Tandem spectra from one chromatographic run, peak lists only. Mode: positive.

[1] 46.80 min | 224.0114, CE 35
182.9502:100 207.1070:22 208.0525:12 206.1665:8 200.8633:7 153.0946:7

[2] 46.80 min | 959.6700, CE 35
920.6210:100 941.5378:39 919.5164:26 887.0127:22 940.6884:13 908.7680:9 895.3297:6 927.1183:5

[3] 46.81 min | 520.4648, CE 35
502.1712:100 503.4593:74 502.8369:56 511.8959:35 462.0511:27 309.2667:24 510.9706:18 475.0967:18 438.5253:14 384.9766:12

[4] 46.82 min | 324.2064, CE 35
268.1776:100

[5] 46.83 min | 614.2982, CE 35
596.2750:100 551.3085:63 569.9995:59 514.5569:47 594.0878:39 598.9571:34 560.8078:31 585.8602:29 569.2489:28 595.5394:24

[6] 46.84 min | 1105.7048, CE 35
990.7379:100 1069.6450:44 1087.6523:24 1070.3745:21

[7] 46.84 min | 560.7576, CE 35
542.0660:100 430.1230:26 515.1763:24 444.3699:19 534.5732:18 558.8851:17 273.1307:16 542.8112:15 498.0364:15 544.7670:13

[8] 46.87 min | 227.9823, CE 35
186.8655:100 209.9987:6

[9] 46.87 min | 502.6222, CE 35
457.2505:100 458.7117:63 485.1332:45 460.9622:33 482.8374:32 466.2524:21 334.2012:20 480.8819:19 378.9203:18 177.0015:16

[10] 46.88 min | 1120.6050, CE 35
1102.0248:100 990.5016:48

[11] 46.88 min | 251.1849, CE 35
117.0041:100 174.9501:90 233.1120:52 208.8913:22 210.0363:22 193.0246:21 223.1412:13 195.2385:11 235.0358:11 115.0030:9

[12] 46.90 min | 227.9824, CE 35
186.8788:100

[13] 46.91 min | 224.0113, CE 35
182.9848:100 207.0847:12 208.0461:9 153.0699:8 200.8338:6 152.0708:4

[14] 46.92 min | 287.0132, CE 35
245.8830:100 269.2783:76 268.2766:46 225.1667:15 223.2258:12 270.9760:9 174.9575:9 259.1726:6 263.0268:6 212.1842:6

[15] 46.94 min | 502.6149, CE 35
484.9219:100 456.1704:72 487.9193:50 457.2863:46 485.6773:45 483.9442:43 407.4283:25 476.8021:23 329.1233:22 354.1264:21

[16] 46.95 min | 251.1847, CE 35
174.9411:100 117.0138:95 233.1540:79 210.0631:25 193.0686:21 194.9925:12 98.9255:12 222.9969:11 115.0893:9 204.9864:7

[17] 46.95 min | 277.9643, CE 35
236.8641:100 235.2688:65 231.1388:17 135.1600:10 249.8776:9 259.2255:7 175.1466:5

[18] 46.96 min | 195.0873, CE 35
137.9589:100 133.0790:16 89.0229:11 177.2185:10 151.0428:6 153.9700:4

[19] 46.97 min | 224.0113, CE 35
182.8910:100 207.0358:23 200.8590:11 208.1160:9 206.0604:6 152.1365:6 153.0328:6 205.1446:4

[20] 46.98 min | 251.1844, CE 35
116.9370:100 175.0518:95 233.0490:55 193.1003:27 210.0184:26 134.9662:15 215.1920:14 205.0747:11 115.0002:11 195.1727:11

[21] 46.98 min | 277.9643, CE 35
237.0210:100 235.2238:69 260.1486:21 259.2286:17 232.1808:11 254.7723:5 234.0568:5

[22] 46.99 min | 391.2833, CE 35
149.0063:100 149.9934:64 261.3144:32 374.0506:28 374.8941:26 166.9454:24 280.1107:18 356.3889:18 278.7675:16 167.8456:13

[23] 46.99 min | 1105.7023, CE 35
1061.0225:100 1104.0348:88 1005.8075:83 1019.2236:80 1041.1155:32 990.5568:32 1042.4407:32

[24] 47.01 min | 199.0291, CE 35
157.9172:100 97.0101:18 82.9746:17 106.9893:13 121.0707:10 69.0669:8 95.0202:8 81.0210:7 93.0796:7 110.9744:7

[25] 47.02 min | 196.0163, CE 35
138.0555:100 154.9623:70 138.9576:18 178.1337:11 150.9243:11 184.2068:11 177.0155:6 89.0347:4 152.0067:4

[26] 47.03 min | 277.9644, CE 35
236.8546:100 235.1790:91 260.1703:34 250.0605:18 249.2986:9 268.1281:8 201.2533:7 232.1698:6 259.1257:6 231.2400:6

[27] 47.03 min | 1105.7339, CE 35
619.1482:100 1088.1094:85 997.9254:66 1087.3700:28

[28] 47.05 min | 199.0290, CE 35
157.8776:100 97.0461:18 82.9797:16 93.0156:12 69.0445:10 95.0112:10 107.0270:10 111.0862:9 81.0723:9 114.0066:8

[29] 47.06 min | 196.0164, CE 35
138.0008:100 155.0060:82 139.0396:22 151.9691:12 178.1501:10 133.0565:9 110.0394:7 89.0166:7 150.9415:6 172.9925:5

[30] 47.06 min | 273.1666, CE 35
255.0462:100 232.0167:39 245.2027:24 215.1972:18 201.1415:12 217.2040:10 227.0212:9 260.8690:7 264.2194:7 101.1092:6

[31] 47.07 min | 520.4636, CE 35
503.1438:100 479.2111:95 501.7905:59 485.1824:49 351.0533:42 511.0324:41 511.8217:38 376.1003:38 463.8682:36 483.9554:35

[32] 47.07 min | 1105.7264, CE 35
1016.0355:100 1087.6530:94 965.4135:61 868.0134:58

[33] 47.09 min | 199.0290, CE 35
157.9509:100 83.0087:16 96.9797:15 94.9978:11 110.9879:11 81.0328:10 121.1028:10 69.0592:10 107.0566:10 92.9847:8

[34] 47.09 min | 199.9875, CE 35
158.9112:100

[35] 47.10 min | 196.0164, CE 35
137.9420:100 154.9371:99 139.0688:20 178.1683:12 177.1249:11 151.8775:11 110.0475:6 89.0918:5 151.0185:4

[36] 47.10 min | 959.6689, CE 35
940.8129:100 922.5333:52 943.1577:35 835.8775:25 812.9221:17 876.8533:17 918.9036:14

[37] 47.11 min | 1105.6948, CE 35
1088.8961:100 1033.8229:70 1089.6565:39 1062.7122:15

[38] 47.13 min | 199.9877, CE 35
158.8270:100

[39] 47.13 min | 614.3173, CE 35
605.6085:100 596.0451:100 372.9363:93 573.2025:90 421.7864:80 530.4405:77 604.8536:48 585.3607:38 554.8019:33 309.2217:29

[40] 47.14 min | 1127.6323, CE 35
1109.8345:100 959.4070:95 1108.6307:62 782.4739:56

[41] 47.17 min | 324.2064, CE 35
268.1588:100

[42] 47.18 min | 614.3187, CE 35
591.2790:100 585.7548:87 595.7929:69 517.6761:67 596.6136:58 554.7222:52 524.9673:42 598.7861:41 379.6664:31 555.4210:29

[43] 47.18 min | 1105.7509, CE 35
1006.6510:100 973.6117:62 882.0007:57 985.1705:57 1043.7454:47 1059.7767:35 1069.4978:35 1088.5027:28 1063.4241:27 1061.0669:26

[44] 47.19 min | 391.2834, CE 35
148.9743:100 150.0371:55 374.2046:39 280.0471:29 168.0895:18 167.0508:17 261.3219:14 278.9190:14 314.3257:14 375.1012:12

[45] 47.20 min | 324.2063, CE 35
268.2004:100

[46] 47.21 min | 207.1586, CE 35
151.0697:100 133.0574:50 145.0627:37 89.0064:27 189.0706:8 166.0398:5

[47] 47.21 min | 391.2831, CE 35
149.0024:100 374.0828:48 150.0321:41 375.1803:39 279.8973:29 167.0715:23 279.0499:21 168.1758:16 351.0923:13 347.3648:11

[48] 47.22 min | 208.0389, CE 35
166.9615:100 185.0092:26 151.9967:7 134.0109:5 138.0319:5

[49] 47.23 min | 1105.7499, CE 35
1069.4160:100 979.3105:85 1012.7324:65 1077.7278:53 1046.3960:21

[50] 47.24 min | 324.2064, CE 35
268.1881:100

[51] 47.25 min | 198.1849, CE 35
82.9833:100 97.0069:85 81.0959:67 156.8669:66 95.0531:59 121.0146:54 111.0256:40 107.0191:40 68.9820:37 93.0938:30

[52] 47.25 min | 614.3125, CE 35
586.4985:100 567.8842:80 595.6169:80 482.0894:70 541.8190:68 609.9791:62 597.4001:60 569.2168:48 342.0188:46 604.8469:45

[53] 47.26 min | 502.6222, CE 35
484.9608:100 484.2847:90 424.4887:34 461.0722:33 456.9050:32 293.1540:14 439.1979:13 390.1629:13 421.0016:10 485.8065:10

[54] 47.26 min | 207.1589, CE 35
151.0689:100 133.0904:52 145.0669:32 88.9416:18 189.1662:14 165.9117:7 161.0939:5

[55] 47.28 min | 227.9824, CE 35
186.8684:100 210.0632:6

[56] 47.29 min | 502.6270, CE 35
485.0887:100 484.0054:91 496.8951:55 461.1999:52 439.0271:51 456.1755:43 441.0044:36 443.2752:33 457.0226:32 474.8677:32

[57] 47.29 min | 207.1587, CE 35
151.0733:100 133.0238:50 145.0927:40 88.9633:29 189.1225:14 165.9429:9 123.0486:4

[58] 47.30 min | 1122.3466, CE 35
990.1372:100 889.9832:32 878.1234:21 991.3608:11 778.1544:11 766.1209:6 891.0098:6 857.9736:5

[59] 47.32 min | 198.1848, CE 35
97.0037:100 82.9693:76 107.0184:60 121.0845:57 157.0100:55 68.9927:48 81.0275:44 95.0214:43 92.9729:38 111.0737:35

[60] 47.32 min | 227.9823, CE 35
186.8907:100 210.0943:4

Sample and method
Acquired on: LTQ-FT (Thermo Fisher Scientific)
Sample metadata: blank or medium control
Study: LC-MS analysis of parsley
